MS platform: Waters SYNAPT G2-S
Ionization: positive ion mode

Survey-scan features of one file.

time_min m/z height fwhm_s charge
0.62 170.093 3.5e4 28 -
0.62 110.072 4.5e3 20 -
0.70 114.067 2.3e5 20 -
0.70 160.098 1.7e5 20 -
0.70 138.056 1.1e5 17 -
0.70 118.087 1.4e4 20 -
0.76 144.103 4.1e6 12 1
0.76 166.085 2.2e4 25 -
0.76 182.058 1.8e4 22 -
0.76 141.066 1.5e4 12 -
0.76 180.895 8.7e3 17 -
0.76 102.056 5.7e3 12 -
0.76 164.921 5.4e3 17 -
0.76 314.085 4.3e3 12 -
0.76 124.088 3.6e3 17 -
0.76 244.079 3.0e3 17 -
0.84 153.067 1.0e5 13 -
0.84 142.087 4.2e4 13 -
0.84 137.046 4.1e4 17 -
0.84 144.066 3.2e4 17 -
0.84 182.080 2.5e4 25 -
0.84 128.071 1.1e4 22 -
0.84 130.051 1.1e4 25 -
0.84 100.076 1.0e4 17 -
0.84 184.060 1.0e4 13 -
0.84 116.071 8.8e3 17 -
0.84 125.072 6.4e3 17 -
0.84 231.098 5.4e3 13 -
0.84 156.077 4.7e3 25 -
0.84 204.086 4.6e3 13 -
0.84 110.060 4.3e3 12 -
0.84 173.093 4.1e3 17 -
0.84 169.061 4.0e3 17 -
0.84 112.051 3.5e3 37 -
0.84 227.104 3.3e3 17 -
0.84 217.155 3.1e3 22 -
0.84 277.092 2.9e3 17 -
0.84 162.023 2.9e3 17 -
0.84 172.097 2.9e3 13 -
0.84 170.082 2.7e3 13 -
0.84 187.108 2.7e3 13 -
0.90 167.057 3.3e4 15 -
0.90 211.071 1.2e4 12 -
0.90 267.059 9.2e3 12 -
0.90 152.033 6.8e3 20 -
0.90 312.116 4.5e3 20 -
0.90 580.222 4.2e3 12 -
0.98 215.017 1.5e5 20 1
0.98 236.999 1.8e4 15 -
0.98 393.983 1.8e4 12 -
0.98 423.008 1.1e4 15 -
0.98 110.035 6.7e3 15 -
0.98 252.972 4.8e3 15 -
0.98 132.988 4.6e3 20 -
0.98 437.973 4.0e3 15 -
1.04 201.956 9.7e3 20 -
1.04 340.103 5.6e3 20 1
1.10 367.150 2.3e4 20 1
1.10 146.082 1.8e4 15 -
1.10 139.003 6.4e3 15 -
1.10 407.116 5.0e3 12 -
1.10 247.108 2.8e3 25 -
1.10 389.131 2.7e3 20 -
1.18 344.059 1.8e4 16 -
1.18 136.076 1.0e4 16 -
1.18 199.022 4.1e3 20 -
1.18 122.097 3.6e3 21 -
1.18 303.070 3.0e3 16 -
1.18 245.063 2.9e3 16 -
1.23 241.155 3.1e4 28 -
1.23 231.084 2.4e4 16 1
1.23 216.033 1.4e4 16 1
1.23 262.038 1.3e4 16 -
1.23 185.067 1.0e4 16 -
1.23 247.129 9.4e3 21 1
1.23 220.119 8.1e3 20 -
1.23 157.073 6.7e3 16 -
1.23 239.101 5.5e3 20 -
1.23 306.002 4.7e3 16 -
1.23 204.064 4.3e3 23 -
1.23 227.078 3.8e3 16 -
1.23 325.054 2.7e3 25 -
1.31 170.093 1.1e4 16 -
1.31 136.062 3.7e3 13 -
1.31 245.161 3.2e3 16 -
1.31 367.064 3.1e3 25 1
1.37 326.087 2.7e4 12 1
1.37 136.040 1.1e4 16 -
1.37 348.069 5.3e3 12 -
1.37 151.061 3.0e3 16 -
1.37 300.108 2.6e3 20 -
1.45 153.066 1.0e5 15 1
1.45 174.124 6.0e4 20 1
1.45 114.067 1.4e4 15 -
1.45 173.079 1.3e4 15 1
1.45 330.060 3.5e3 15 -
1.45 261.097 3.3e3 15 -
1.51 182.068 2.0e4 16 -
1.51 144.066 9.2e3 16 -
1.51 168.064 8.4e3 12 -
1.51 166.050 4.8e3 16 -
1.51 149.023 3.2e3 16 -
1.56 276.144 1.5e4 12 1
1.56 343.063 1.1e4 15 -
1.56 257.113 1.1e4 15 -
1.56 251.137 3.7e3 15 -
1.64 183.052 4.7e4 13 -
1.64 260.150 3.6e4 16 -
1.64 218.139 1.6e4 16 -
1.64 203.082 1.6e4 16 -
1.64 407.116 1.3e4 20 1
1.64 221.092 9.0e3 16 -
1.64 175.087 8.5e3 16 1
1.64 252.073 4.5e3 41 -
1.64 384.114 4.3e3 53 1
1.64 157.076 4.2e3 20 -
1.64 357.104 3.6e3 28 -
1.64 122.025 3.6e3 20 -
1.64 158.061 3.2e3 20 -
1.64 145.050 3.0e3 16 -
1.70 154.050 2.1e4 16 -
1.70 155.056 5.0e3 13 -
1.70 150.092 2.7e3 37 -
1.78 167.057 2.6e5 12 -
1.78 180.089 6.8e4 17 1
1.78 262.165 3.1e4 12 -
1.78 239.101 1.5e4 23 -
1.78 223.106 1.0e4 17 -
1.78 227.103 9.3e3 20 -
1.78 152.033 8.3e3 21 -
1.78 312.130 8.1e3 17 -
1.78 256.118 7.0e3 17 -
1.78 226.119 6.7e3 28 -
1.78 165.067 6.7e3 13 -
1.78 201.074 6.4e3 17 -
1.78 334.112 5.6e3 21 -
1.78 181.050 4.4e3 20 -
1.78 149.046 3.9e3 12 -
1.84 231.084 8.8e4 12 -
1.84 120.081 4.8e4 25 -
1.84 340.103 3.3e4 20 -
1.84 118.087 2.1e4 17 -
1.84 204.087 1.1e4 17 -
1.84 217.105 1.0e4 17 -
1.84 211.108 6.6e3 29 -
1.84 169.098 6.5e3 17 -
1.84 127.040 6.1e3 17 -
1.84 346.222 6.0e3 12 -
1.84 192.066 5.7e3 17 -
1.84 230.081 5.5e3 20 -
1.84 150.056 3.8e3 25 -
1.84 253.117 3.2e3 34 -
1.84 209.092 2.8e3 17 -
1.92 197.067 6.7e4 12 1
1.92 290.160 5.1e4 17 -
1.92 129.055 3.4e4 12 -
1.92 303.096 1.7e4 16 -
1.92 184.097 1.5e4 16 -
1.92 279.134 1.4e4 20 -
1.92 274.165 1.1e4 20 -
1.92 170.080 9.2e3 12 -
1.92 381.078 6.8e3 16 -
1.92 243.134 6.2e3 16 -
1.92 192.102 5.4e3 16 -
1.92 237.123 4.3e3 20 -
1.92 116.071 4.2e3 25 -
1.92 240.123 4.2e3 24 -
1.92 213.074 3.6e3 20 -
1.92 194.081 3.5e3 32 -
1.92 194.118 3.5e3 20 -
1.92 224.092 3.3e3 32 -
1.92 226.070 3.1e3 16 -
1.92 126.055 2.8e3 17 -
1.92 163.061 2.6e3 32 -
1.98 181.073 2.3e5 17 1
1.98 275.110 8.2e4 29 -
1.98 132.045 6.1e4 17 -
1.98 126.092 5.4e4 17 -
1.98 121.029 3.4e4 20 -
1.98 201.124 3.3e4 25 -
1.98 151.038 3.1e4 29 -
1.98 136.062 1.7e4 16 -
1.98 124.051 1.6e4 29 -
1.98 130.050 1.1e4 20 -
1.98 134.097 8.9e3 20 -
1.98 199.022 7.8e3 17 -
1.98 229.119 6.5e3 20 -
1.98 195.113 5.5e3 20 -
1.98 164.071 5.0e3 25 -
1.98 269.112 4.9e3 32 -
1.98 188.035 4.9e3 20 -
1.98 362.156 4.8e3 17 -
1.98 255.135 4.4e3 20 -
1.98 155.070 4.0e3 17 -
1.98 238.107 3.9e3 24 -
1.98 156.077 3.8e3 24 -
1.98 250.111 3.5e3 25 -
1.98 274.093 3.3e3 24 -
2.04 188.071 1.3e6 20 -
2.04 146.061 5.7e5 16 -
2.04 118.066 1.5e5 16 -
2.04 205.098 1.1e5 20 -
2.04 316.176 5.4e4 16 -
2.04 302.196 4.3e4 16 -
2.04 344.207 3.9e4 16 -
2.04 399.126 2.9e4 34 -
2.04 132.102 2.6e4 20 -
2.04 132.081 2.6e4 20 -
2.04 245.099 1.2e4 12 -
2.04 160.076 1.1e4 16 -
2.04 314.160 1.1e4 24 -
2.04 130.066 9.8e3 16 -
2.04 286.140 9.1e3 12 -
2.04 137.060 8.1e3 41 -
2.04 326.133 7.7e3 12 -
2.04 277.117 6.9e3 16 -
2.04 134.061 6.8e3 16 -
2.04 283.128 6.4e3 16 -
2.04 387.161 6.0e3 29 -
2.04 213.124 5.5e3 20 -
2.04 117.070 5.5e3 12 -
2.04 197.093 5.4e3 16 -
2.04 255.084 4.6e3 20 -
2.04 198.113 4.1e3 32 -
2.04 167.070 3.9e3 36 -
2.04 123.045 3.8e3 20 -
2.04 128.071 3.6e3 12 -
2.04 269.150 3.5e3 24 -
2.04 141.056 3.3e3 41 -
2.04 145.064 3.2e3 29 -
2.04 183.113 3.2e3 32 -
2.04 139.040 2.9e3 29 -
2.04 138.092 2.9e3 34 -
2.04 326.088 2.6e3 37 -
2.12 211.058 5.4e4 17 -
2.12 148.113 4.2e4 20 -
2.12 385.147 4.0e4 25 1
2.12 162.056 3.0e4 17 -
2.12 244.155 2.7e4 13 -
2.12 147.045 1.5e4 20 -
2.12 127.040 1.0e4 20 -
2.12 165.055 7.9e3 25 -
2.12 114.092 7.4e3 32 -
2.12 209.129 6.0e3 20 -
2.12 153.055 6.0e3 17 -
2.12 223.095 5.9e3 29 -
2.12 289.125 5.6e3 20 -
2.12 241.105 5.5e3 29 -
2.12 229.105 5.2e3 36 -
2.12 371.094 4.8e3 16 -
2.12 195.065 3.7e3 24 -
2.12 251.139 3.6e3 25 -
2.12 208.097 3.1e3 29 -
2.12 125.060 3.1e3 17 -
2.12 169.134 3.1e3 24 -
2.12 236.091 3.0e3 29 -
2.12 441.174 2.9e3 37 -
2.12 190.087 2.8e3 17 -
2.12 176.071 2.8e3 41 -
2.12 122.061 2.7e3 24 -
2.12 210.113 2.7e3 24 -
2.18 317.120 2.2e4 17 -
2.18 197.129 1.9e4 17 -
2.18 166.087 1.6e4 13 -
2.18 272.093 1.3e4 20 -
2.18 273.095 7.2e3 41 -
2.18 427.157 5.4e3 34 -
2.18 357.116 4.6e3 12 -
2.18 327.141 4.0e3 22 -
2.18 425.142 3.9e3 37 -
2.18 403.158 3.8e3 24 -
2.18 441.150 3.7e3 24 -
2.18 197.079 3.5e3 25 -
2.18 341.085 3.4e3 37 -
2.18 193.050 3.1e3 37 -
2.18 181.086 2.8e3 44 -
2.18 119.050 2.7e3 20 -
2.26 381.115 1.5e4 17 1
2.26 393.080 1.5e4 22 -
2.26 439.157 6.6e3 22 -
2.26 263.139 6.5e3 25 -
2.26 409.184 5.9e3 17 -
2.26 325.127 4.5e3 22 -
2.26 209.116 4.5e3 25 -
2.26 225.124 3.5e3 29 -
2.26 311.146 3.4e3 45 -
2.26 343.138 3.3e3 17 -
2.26 133.103 2.9e3 25 -
2.26 227.126 2.9e3 54 -
2.26 235.059 2.7e3 20 -
2.26 409.111 2.6e3 20 -
2.32 243.134 1.2e5 17 -
2.32 134.061 5.0e4 17 -
2.32 330.191 3.6e4 12 -
2.32 395.095 2.5e4 17 1
2.32 263.103 2.3e4 20 -
2.32 226.108 2.1e4 15 -
2.32 383.131 1.6e4 24 1
2.32 219.063 1.1e4 17 -
2.32 207.065 9.6e3 20 -
2.32 401.141 8.3e3 17 -
2.32 220.062 8.0e3 22 -
2.32 179.071 7.9e3 20 -
2.32 423.162 6.6e3 20 -
2.32 149.060 3.0e3 37 -
2.32 163.076 2.9e3 24 -
2.32 105.070 2.8e3 57 -
2.32 135.081 2.8e3 41 -
2.32 232.097 2.6e3 37 -
2.40 118.066 4.0e5 15 -
2.40 130.051 2.7e5 15 1
2.40 248.092 4.7e4 20 -
2.40 136.076 4.0e4 15 -
2.40 129.067 3.3e4 15 -
2.40 177.055 2.7e4 24 1
2.40 247.108 2.7e4 20 -
2.40 147.078 1.9e4 15 -
2.40 123.045 1.8e4 15 -
2.40 164.071 1.7e4 20 -
2.40 145.029 1.5e4 15 -
2.40 152.071 1.4e4 15 -
2.40 219.113 8.8e3 24 -
2.40 180.066 7.2e3 20 -
2.40 220.097 7.0e3 20 -
2.40 117.034 4.1e3 15 -
2.40 259.077 3.0e3 29 -
2.46 265.117 3.6e5 12 1
2.46 340.176 2.8e4 15 1
2.46 397.110 1.1e4 17 1
2.46 221.079 8.1e3 20 -
2.46 350.087 6.1e3 29 -
2.46 246.075 5.2e3 12 -
2.46 199.097 3.4e3 29 -
2.46 359.132 3.3e3 33 -
2.52 274.069 1.3e4 25 -
2.52 326.196 1.2e4 15 -
2.52 139.076 9.9e3 24 -
2.52 283.115 9.3e3 41 -
2.52 425.178 7.4e3 32 1
2.60 302.196 1.0e5 17 1
2.60 239.089 1.2e4 17 -
2.60 316.212 7.2e3 17 -
2.60 269.136 6.3e3 17 -
2.65 225.110 2.8e5 17 -
2.65 135.045 3.8e4 20 -
2.65 146.061 2.1e4 17 -
2.65 411.162 1.9e4 17 -
2.65 149.097 1.2e4 17 -
2.65 247.093 1.1e4 17 -
2.65 196.095 6.5e3 25 -
2.65 367.137 6.3e3 17 -
2.65 167.107 5.0e3 17 -
2.65 107.050 4.2e3 42 -
2.65 235.132 4.0e3 17 -
2.65 251.126 3.7e3 29 -
2.65 107.086 3.7e3 17 -
2.65 121.102 3.1e3 25 -
2.65 276.085 2.9e3 17 -
2.65 191.107 2.9e3 29 -
2.65 263.089 2.9e3 37 -
2.74 374.085 8.8e4 17 1
2.74 288.085 3.2e4 17 -
2.74 130.066 3.2e4 29 1
2.74 334.093 2.0e4 17 -
2.74 369.152 1.9e4 17 -
2.74 328.212 1.7e4 24 1
2.74 306.098 6.3e3 17 -
2.74 237.074 6.0e3 17 -
2.74 294.169 5.5e3 28 -
2.74 299.147 3.8e3 24 -
2.74 137.097 3.2e3 17 -
2.74 119.086 2.9e3 37 -
2.74 373.146 2.8e3 21 -
2.79 235.170 3.3e4 12 1
2.79 451.194 1.4e4 12 1
2.79 177.128 9.0e3 17 -
2.79 411.201 7.1e3 24 -
2.79 365.121 3.5e3 20 -
2.87 199.022 2.9e4 15 -
2.87 148.076 8.2e3 12 -
2.87 176.071 7.9e3 28 -
2.87 105.034 6.8e3 24 -
2.87 253.181 5.4e3 24 -
2.87 193.086 3.2e3 15 -
2.87 206.080 3.0e3 15 -
2.87 151.076 2.8e3 24 -
2.93 307.099 1.3e4 28 -
2.93 265.106 5.7e3 25 -
2.93 167.072 5.0e3 25 -
2.93 249.111 4.6e3 17 -
2.93 249.075 4.1e3 15 -
2.93 285.115 3.2e3 15 -
2.93 307.116 2.9e3 20 -
2.93 285.131 2.7e3 28 -
2.99 344.207 3.5e4 15 1
2.99 221.079 1.1e4 15 -
2.99 429.212 1.0e4 33 -
2.99 166.086 3.6e3 35 -
2.99 427.194 3.1e3 20 -
3.07 399.126 2.9e4 17 1
